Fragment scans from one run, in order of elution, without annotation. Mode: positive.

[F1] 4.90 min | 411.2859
393.3158[1000]|369.2268[438]|366.1118[362]|375.2180[281]|379.2564[201]|348.2390[185]|351.4135[181]|353.3086[167]|327.1649[142]|361.1867[118]|355.2058[103]|264.2798[100]|329.2051[91]|199.0944[89]|394.3404[86]|131.0448[82]|216.0347[77]|338.3282[74]|293.2877[72]|277.2134[65]|159.0689[62]|364.8513[59]

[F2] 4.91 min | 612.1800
357.0677[1000]|355.0698[664]|356.0703[404]|221.0840[343]|285.0099[286]|149.0449[256]|287.0062[217]|281.0504[171]|299.0615[157]|402.9837[151]|301.0589[148]|239.0940[142]|286.0094[141]|184.0738[138]|223.0800[134]|283.0493[107]|417.0330[106]|241.0918[93]|222.0848[90]|151.0422[72]|420.9994[68]|346.9726[64]

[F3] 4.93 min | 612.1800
357.0291[1000]|355.0241[553]|356.0421[329]|594.2079[127]|579.0949[119]|595.2807[76]|373.1459[71]|221.1291[56]|281.0858[48]|371.4108[43]|283.0214[40]|417.0931[35]|549.2231[30]|372.0977[27]|267.0520[26]|567.4459[24]|282.0406[23]|357.9717[22]|576.0743[22]|427.3415[21]|580.5265[20]

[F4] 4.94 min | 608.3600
184.0733[1000]|104.1071[336]|558.3187[130]|436.2083[85]|608.3640[81]|490.2572[67]|590.3464[65]|540.3094[58]|576.3303[28]|572.3408[20]

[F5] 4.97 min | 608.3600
590.3749[1000]|436.2419[618]|558.3832[578]|490.2867[376]|576.4425[321]|540.5453[240]|184.0142[141]|591.0693[127]|572.4579[114]|458.3250[74]|452.3675[38]|464.3569[36]|258.1215[33]|467.2119[30]|472.2186[29]|545.3408[26]|434.3381[23]|563.4637[22]|573.4271[22]|356.3025[20]

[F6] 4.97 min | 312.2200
253.1433[1000]|312.2170[708]|169.1223[401]|151.1117[339]|123.1167[96]|144.1017[44]|133.1014[36]|109.1013[20]

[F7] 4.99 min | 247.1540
203.0324[1000]|201.0166[370]|157.0272[166]|159.0067[107]|155.0168[80]|204.0351[75]|215.8841[64]|185.0240[47]|104.1018[38]

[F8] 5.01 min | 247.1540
203.0539[1000]|229.2256[556]|201.1988[284]|230.1714[279]|211.1355[204]|203.9694[181]|204.9733[166]|124.1541[104]|215.2105[88]|147.0230[54]|208.1805[48]|173.1119[38]|95.0598[35]|135.0286[33]|177.1808[32]|187.0811[31]|113.1351[27]|149.1127[27]|120.9860[26]

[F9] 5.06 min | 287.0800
177.0501[1000]|269.1122[252]|270.1884[246]|255.2487[82]|227.0098[78]|224.9516[74]|242.1642[73]|231.0152[71]|226.1822[45]|205.0168[41]|167.1717[39]|217.2039[39]|223.1480[38]|245.1025[33]|251.1084[27]|199.0383[26]|243.2027[23]|221.1284[23]|229.2372[23]|241.1714[22]|271.0372[20]

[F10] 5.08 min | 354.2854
103.0487[1000]|175.0511[777]|337.2002[512]|336.1852[240]|309.2342[107]|266.9319[59]|294.0917[37]|319.3359[35]|291.2374[35]|312.3113[33]

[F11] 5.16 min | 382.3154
103.0563[1000]|337.2064[660]|364.3223[585]|175.0918[530]|301.2264[370]|319.1091[269]|365.2124[267]|250.0815[178]|323.2232[110]|203.1322[102]|189.1542[99]|295.6838[86]|305.1807[84]|322.3291[75]|139.0580[65]|273.0954[60]|350.4196[57]|134.0311[49]|190.1678[48]|313.3764[47]|284.8760[47]|235.0045[47]

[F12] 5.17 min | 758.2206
299.0614[1000]|281.0509[964]|359.0283[843]|149.0448[722]|415.0356[622]|341.0186[529]|355.0693[479]|221.0840[476]|225.0428[388]|184.0734[379]|239.0942[306]|344.9761[216]|429.0905[172]|285.0105[147]|167.0554[118]|475.0088[85]|296.0791[71]|326.9651[70]|259.8589[65]|108.0118[63]|124.9163[63]|717.7770[62]

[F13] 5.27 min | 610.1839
355.0700[1000]|221.0843[281]|285.0099[273]|184.0732[229]|299.0620[202]|281.0511[173]|149.0449[159]|239.0949[125]|400.9842[112]|415.0366[93]|104.1072[78]|418.9961[61]|344.9760[51]|266.9988[47]|425.3240[36]|167.0552[32]

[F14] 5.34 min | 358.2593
314.1576[1000]|341.1255[579]|300.2526[475]|299.0781[375]|317.7179[373]|296.2289[373]|155.1086[357]|85.0537[282]|180.0729[236]|137.0287[208]|138.0495[201]|156.1163[148]|342.2082[122]|318.7607[112]|301.1770[112]|96.1069[94]|162.0923[94]|152.1426[89]|145.8558[77]|198.1911[75]|161.1109[73]|257.2620[73]

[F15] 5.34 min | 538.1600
149.0449[1000]|301.0588[926]|283.0483[789]|299.0618[694]|281.0511[653]|300.0622[407]|346.9737[361]|417.0343[352]|151.0415[255]|282.0517[238]|167.0556[220]|344.9750[174]|345.9770[143]|150.0442[137]|361.0254[135]|343.0138[134]|223.0644[129]|221.0843[127]|147.0650[115]|225.0444[108]|359.0288[77]|328.9625[72]

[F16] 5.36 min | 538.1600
521.1527[1000]|505.0889[382]|520.3976[159]|282.9959[159]|280.9825[66]|282.0981[53]|504.4484[25]

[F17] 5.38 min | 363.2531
247.0103[1000]|345.1612[346]|99.0936[314]|149.0437[260]|265.1386[203]|346.2251[113]|331.1555[53]|318.1513[51]|162.9698[42]|327.2369[40]|306.8973[37]|232.8178[28]|305.2176[28]|299.1829[27]|300.2139[25]|200.9578[24]|225.1926[22]|247.8919[20]

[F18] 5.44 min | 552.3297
534.3664[1000]|452.2564[253]|412.2108[192]|184.0285[189]|535.3488[35]|516.3727[30]|507.3842[23]

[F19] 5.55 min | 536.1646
299.0621[1000]|281.0515[817]|149.0450[549]|415.0370[500]|344.9766[225]|359.0292[145]|221.0844[124]|167.0556[121]|341.0182[114]|223.0634[102]|326.9657[74]|239.0948[59]|147.0656[56]|225.0435[36]|355.0688[27]|503.1064[25]

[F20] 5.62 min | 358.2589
313.1616[1000]|295.2521[586]|341.2642[366]|340.1632[217]|299.2771[203]|155.1779[192]|137.1441[148]|246.1654[119]|245.1283[85]|314.0931[72]|298.2449[70]|161.1797[70]|317.9198[70]|252.2108[69]|133.0834[67]|215.1602[63]|115.1192[58]|281.2509[48]|300.0663[48]|169.0343[47]|145.0378[46]|277.2607[45]

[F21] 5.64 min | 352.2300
307.1272[1000]|289.0574[147]|334.1704[137]|335.1749[56]|97.1277[34]|100.9998[33]|278.2351[30]|99.0921[22]|255.1355[21]

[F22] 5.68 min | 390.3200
327.1542[1000]|345.2116[833]|372.2190[779]|227.1323[642]|373.3260[324]|330.2878[221]|309.0955[185]|316.3354[146]|269.1126[137]|358.3254[130]|344.3108[120]|155.1912[113]|169.0506[106]|313.1414[91]|205.0972[85]|274.1462[84]|307.0105[83]|260.2716[81]|115.0786[75]|213.1424[73]|295.2234[73]|343.2599[73]

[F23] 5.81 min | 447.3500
289.0515[1000]|430.9317[679]|140.9975[569]|307.1298[350]|429.2615[217]|99.0915[154]|384.2249[94]|402.3223[83]|149.0528[77]|415.2618[76]|411.4591[54]|438.1809[49]|289.8186[37]|363.2561[28]|401.0816[26]|343.0946[25]|293.0370[23]|419.8843[22]|389.2009[21]|412.4261[21]|404.9113[21]|366.3880[20]

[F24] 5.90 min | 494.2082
449.2211[1000]|476.2125[264]|431.4324[177]|448.2721[79]|364.3035[79]|477.1035[78]|413.3235[69]|113.0454[62]|335.8839[55]|462.3958[51]|436.4428[50]|458.4538[50]|261.1023[42]|450.0717[42]|266.3250[41]|157.1291[40]|452.9742[38]|391.2935[36]|301.1356[36]|420.2988[35]|262.9492[34]|393.1772[33]

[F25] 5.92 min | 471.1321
426.2934[1000]|453.1818[407]|408.3091[297]|410.9548[141]|390.0999[138]|389.3775[132]|425.4359[125]|430.1782[94]|395.0366[89]|341.1850[85]|413.4022[77]|353.3024[75]|454.1851[73]|407.3788[70]|283.0448[67]|394.2689[59]|368.2481[59]|428.9115[56]|111.1180[55]|334.1346[53]|399.1272[52]|223.1165[51]

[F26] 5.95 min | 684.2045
359.0287[1000]|341.0178[744]|149.0449[553]|225.0429[523]|221.0845[462]|285.0099[453]|355.0700[371]|299.0618[229]|281.0513[172]|400.9857[155]|239.0956[152]|267.0002[103]|418.9956[97]|167.0557[96]|324.9866[89]|429.0836[63]|184.0727[53]|342.9964[47]|207.0307[39]|209.0095[34]|554.2865[31]|136.0092[29]

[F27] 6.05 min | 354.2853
103.0763[1000]|175.0386[662]|337.1957[392]|336.2896[151]|309.1963[112]|319.1712[52]|291.2374[24]|301.2225[22]

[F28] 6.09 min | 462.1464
445.1232[1000]|444.4698[147]|399.2758[125]|417.3179[106]|381.1620[50]|443.4173[44]|113.0390[28]

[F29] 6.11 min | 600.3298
582.3478[1000]|502.3551[254]|542.4126[188]|462.2181[94]|184.0715[87]|537.4556[63]|564.3693[47]|555.3833[38]|583.3981[38]|519.3987[29]|484.3781[29]

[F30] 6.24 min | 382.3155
103.0642[1000]|175.0023[701]|337.3066[498]|364.3087[456]|365.2440[211]|323.2468[175]|301.3068[94]|336.3191[83]|319.2974[66]|347.2280[51]|346.2068[50]|350.3526[42]|231.1389[39]|219.1238[36]|327.3454[35]|324.0857[34]|99.0363[33]|283.2295[32]|203.1900[30]|119.1254[29]|117.1052[28]|127.1461[27]

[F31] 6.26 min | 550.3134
532.2906[1000]|183.9845[383]|533.1631[116]|469.2734[46]|487.2625[44]|505.4312[38]|473.3276[37]|450.2133[35]|514.3730[32]|412.2925[28]|410.4012[23]|221.1638[22]

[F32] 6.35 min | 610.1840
355.0698[1000]|285.0096[302]|221.0841[278]|299.0617[205]|149.0448[175]|281.0511[165]|239.0948[128]|400.9843[102]|415.0369[94]|418.9966[62]|184.0731[58]|344.9751[49]|425.3263[42]|266.9991[42]|225.0426[28]|167.0559[27]

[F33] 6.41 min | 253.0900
235.1430[1000]|210.9434[313]|217.1772[189]|194.9829[189]|197.0901[127]|177.1059[103]|225.2024[97]|207.1260[88]|193.0628[83]|183.1326[72]|221.1136[53]|169.0578[48]|137.0362[47]|174.9826[44]|125.0787[37]|211.9319[32]|165.0935[31]|176.0510[24]|141.0783[23]|111.1255[22]

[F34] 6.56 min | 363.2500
247.0240[1000]|345.2176[353]|148.9862[244]|265.0122[124]|318.1914[104]|346.1054[79]|303.2439[53]|331.1850[42]|167.2154[37]|307.1227[35]|289.0636[35]|319.1320[32]|233.2144[29]|195.0206[29]|300.2616[27]|280.8946[27]|327.2008[26]|271.3009[25]|321.0990[24]|139.0290[22]|299.1686[21]

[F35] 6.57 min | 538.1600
301.0590[1000]|149.0451[922]|283.0484[883]|417.0353[876]|299.0617[848]|281.0515[680]|300.0631[401]|282.0523[315]|346.9746[275]|361.0255[218]|151.0417[189]|416.0369[147]|343.0149[141]|221.0840[139]|167.0553[130]|223.0646[126]|150.0440[119]|415.0374[110]|345.9770[109]|344.9753[98]|328.9635[85]|505.1034[70]

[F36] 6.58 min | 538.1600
521.1682[1000]|505.1035[377]|282.9598[110]|520.4901[87]|281.0719[72]|282.0033[49]|519.7032[25]|493.2992[23]

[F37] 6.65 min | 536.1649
299.0621[1000]|281.0515[801]|149.0450[589]|415.0371[408]|344.9766[261]|359.0290[149]|341.0186[111]|221.0844[108]|223.0636[106]|167.0555[103]|326.9660[77]|147.0658[65]|239.0950[49]|225.0432[44]|355.0694[26]

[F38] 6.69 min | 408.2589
363.1928[1000]|390.2767[826]|345.2128[483]|278.1920[200]|327.1712[162]|111.1465[139]|334.2355[133]|99.1147[121]|123.0426[112]|97.1051[110]|348.1523[109]|112.9704[104]|95.1042[103]|329.1530[80]|391.1925[80]|361.7252[67]|202.1684[59]|289.1683[50]|227.0872[47]|157.0609[45]|250.9616[44]|251.9167[42]

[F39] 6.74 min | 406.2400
343.2351[1000]|388.2784[894]|361.1320[840]|276.1146[678]|389.2318[364]|100.1124[264]|187.0583[181]|325.3172[159]|290.2543[153]|346.9894[146]|109.0999[137]|346.2023[133]|274.2442[122]|173.0465[113]|332.2374[111]|193.0872[101]|165.0169[100]|155.0296[99]|307.1991[98]|230.9724[95]|176.1726[91]|326.9414[90]

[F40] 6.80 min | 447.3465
289.0388[1000]|431.1229[826]|141.1097[750]|307.2117[365]|85.1091[244]|99.1090[141]|402.2502[114]|429.5035[101]|384.2490[85]|273.1462[56]|148.9644[50]|412.1241[44]|327.3311[39]|387.2003[33]|166.9877[32]|373.3383[30]|415.3697[28]|411.2697[28]|330.2501[27]|366.2607[25]|253.1799[24]|370.0540[23]

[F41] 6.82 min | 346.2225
301.1232[1000]|113.0510[878]|329.1720[118]|328.2770[112]|283.2412[90]|300.3171[46]|272.3057[32]|302.0547[30]|305.7719[21]

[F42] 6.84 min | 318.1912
301.1225[1000]|113.0547[248]|300.2740[106]|273.2124[67]|255.1054[50]|283.1881[20]

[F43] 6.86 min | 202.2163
142.1297[1000]|161.0006[955]|185.0725[451]|184.0732[417]|161.9899[287]|160.0096[209]|175.0299[127]|138.1487[79]|167.1745[70]|128.0746[60]|125.1250[51]|140.9950[45]|129.0527[44]|156.0693[33]|130.0077[32]|154.0439[31]|124.0221[30]|147.9452[23]

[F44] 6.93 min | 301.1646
283.2575[1000]|240.2711[800]|265.1874[256]|259.9195[190]|256.0882[185]|257.1050[176]|241.2291[176]|255.1661[167]|245.1568[157]|284.2862[139]|217.1657[136]|187.1881[135]|199.1457[127]|227.1637[96]|185.1028[81]|228.9499[72]|235.2246[66]|191.1109[60]|259.0776[56]|183.2261[54]|213.2286[54]|239.1423[53]

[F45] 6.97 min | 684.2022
359.0286[1000]|341.0181[658]|355.0698[607]|429.0886[402]|221.0842[387]|225.0428[322]|149.0449[272]|285.0097[196]|299.0619[160]|239.0950[148]|281.0512[144]|400.9859[103]|167.0555[75]|418.9962[74]|475.0022[60]|415.0376[51]|223.0664[41]|266.9988[33]|342.9993[29]|469.6786[28]|295.1041[27]|563.8778[27]

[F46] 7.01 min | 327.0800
250.9907[1000]|309.1923[166]|174.9255[111]|282.1917[31]|268.1930[26]|291.2292[26]|281.2155[25]|310.2583[25]|267.1610[24]|269.0821[22]

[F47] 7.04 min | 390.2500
372.1781[1000]|345.1660[339]|327.1013[296]|373.1899[294]|330.2079[105]|260.2849[101]|167.0819[91]|332.2043[72]|348.1501[57]|249.1482[46]|153.0675[44]|309.3601[43]|266.9485[42]|157.0871[41]|139.0703[39]|209.1888[39]|227.0967[38]|169.0320[37]|217.1423[36]|225.2049[32]|287.0520[32]|228.1756[31]

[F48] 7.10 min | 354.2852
103.0526[1000]|175.0300[676]|337.1996[383]|336.2471[84]|309.2478[72]|319.3007[35]|301.2953[26]

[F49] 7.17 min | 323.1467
305.2061[1000]|278.2055[131]|277.2609[124]|287.3008[76]|263.0842[72]|235.0638[72]|274.1025[61]|306.1258[52]|193.1617[46]|265.1112[42]|131.1582[36]|179.1617[34]|281.0020[32]|293.1875[32]|151.0336[30]|135.0139[28]|104.0378[25]|241.1956[25]|264.1079[24]|279.2669[24]|209.1775[22]|165.1539[22]

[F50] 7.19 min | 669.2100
484.5506[1000]|651.4182[766]|609.4841[229]|341.3385[201]|468.3558[172]|483.4417[158]|634.0746[158]|611.2802[149]|367.2739[145]|582.6217[129]|554.9634[128]|325.2852[124]|539.4776[115]|577.5452[111]|587.6927[102]|623.5659[102]|535.5100[101]|571.6106[92]|608.7082[89]|606.3059[88]|575.5071[87]|421.4236[86]

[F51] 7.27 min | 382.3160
103.0550[1000]|175.1009[415]|364.2977[395]|337.3141[379]|319.2348[173]|365.2875[139]|301.1936[84]|308.2438[40]|347.2998[39]|323.2517[38]|318.3120[35]|346.3815[32]|324.1977[30]|340.1360[30]|322.3134[29]|183.1288[27]|354.3235[26]|222.1475[26]|340.9948[24]|213.2004[23]|173.1418[23]|97.0920[23]

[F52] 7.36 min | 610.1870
355.0697[1000]|285.0096[278]|221.0841[271]|299.0618[183]|281.0512[157]|149.0448[149]|400.9846[133]|239.0946[112]|415.0364[98]|266.9994[60]|418.9955[58]|344.9763[43]|167.0555[31]|425.3249[29]|225.0425[24]

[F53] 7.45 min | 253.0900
235.1709[1000]|211.0847[317]|195.1568[188]|197.1322[143]|217.2159[138]|207.1833[106]|193.0822[103]|189.2029[65]|169.1174[64]|125.1136[60]|133.0803[57]|161.1921[53]|137.1740[53]|141.1285[43]|175.1775[42]|151.1846[35]|212.0510[31]|221.2591[30]|111.1140[29]|184.1078[27]|192.0456[27]|153.0759[23]

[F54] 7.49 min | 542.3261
524.2943[1000]|183.9713[562]|525.3154[268]|479.3522[151]|497.2973[138]|401.3191[59]|507.4091[48]|468.4362[23]|461.3139[22]

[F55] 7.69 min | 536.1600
299.0621[1000]|281.0514[885]|415.0371[606]|149.0450[516]|184.0733[159]|359.0286[155]|344.9765[128]|221.0844[124]|503.1073[118]|341.0185[116]|223.0637[112]|167.0555[99]|104.1072[63]|239.0946[59]|326.9654[42]|147.0657[40]|297.0832[34]|185.0773[25]|355.0711[22]

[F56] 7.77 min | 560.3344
542.3773[1000]|515.1917[109]|497.3129[105]|543.3489[84]|419.2573[82]|524.4139[56]|455.4018[53]|479.2555[43]|502.3819[43]|477.7880[39]|211.0312[38]|530.3420[36]|525.3552[34]|184.0836[34]|375.2671[34]|293.1678[30]|486.4363[29]|499.5834[28]|467.0984[26]|185.0517[25]|515.9028[25]|215.0731[22]

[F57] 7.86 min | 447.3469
391.1619[1000]|289.1053[297]|431.1064[204]|141.0083[184]|307.2335[119]|429.3067[86]|392.1505[80]|430.1902[33]|402.2702[30]|384.2569[27]

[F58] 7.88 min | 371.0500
195.0360[1000]|116.9681[133]|329.0077[105]|310.9974[95]|268.9500[78]|371.0555[51]|353.0437[44]|118.9839[23]|159.0148[23]|129.0545[21]|192.8973[20]

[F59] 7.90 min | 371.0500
259.1583[1000]|329.0210[545]|241.1855[272]|129.0035[261]|147.0858[252]|353.1952[241]|355.1274[228]|195.0020[164]|268.2879[88]|326.1680[75]|308.2430[64]|295.0588[57]|325.2988[53]|310.8855[51]|339.3425[36]|111.0384[35]|252.9383[32]|161.0891[23]|313.1412[23]|315.3096[21]|287.1311[20]|354.1964[20]

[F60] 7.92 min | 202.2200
160.9320[1000]|142.1446[876]|185.1794[635]|184.1694[622]|161.9147[578]|160.0459[261]|156.0924[115]|143.0519[76]|127.0850[64]|177.9181[59]|140.9241[55]|197.9767[40]|114.1303[31]|144.0718[27]|126.0905[25]|173.1453[25]

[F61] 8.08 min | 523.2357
505.2404[1000]|465.2555[718]|506.3434[458]|478.2681[408]|504.2556[355]|463.3603[310]|308.2396[181]|466.3142[176]|462.1692[171]|481.1788[166]|363.1241[152]|338.3454[135]|309.3052[134]|421.3969[132]|460.2691[124]|365.0249[121]|393.2876[119]|360.0303[117]|441.2699[115]|226.1425[110]|195.0705[103]|445.2295[101]

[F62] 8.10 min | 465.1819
433.1497[1000]|387.2280[667]|409.1519[336]|447.3180[101]|448.2580[93]|446.3276[70]|434.0661[51]|331.1406[45]

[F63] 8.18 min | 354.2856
103.0665[1000]|175.0894[770]|337.2439[330]|336.3150[106]|309.2232[40]|301.2472[26]|291.1500[23]

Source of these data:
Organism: Mus musculus
MS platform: LTQ Orbitrap Velos
Time: 1 days
Material: lung
Method: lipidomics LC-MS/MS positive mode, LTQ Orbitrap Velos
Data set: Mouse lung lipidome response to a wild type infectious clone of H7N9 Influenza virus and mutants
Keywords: omics, lipidomics, H7N9
Accession: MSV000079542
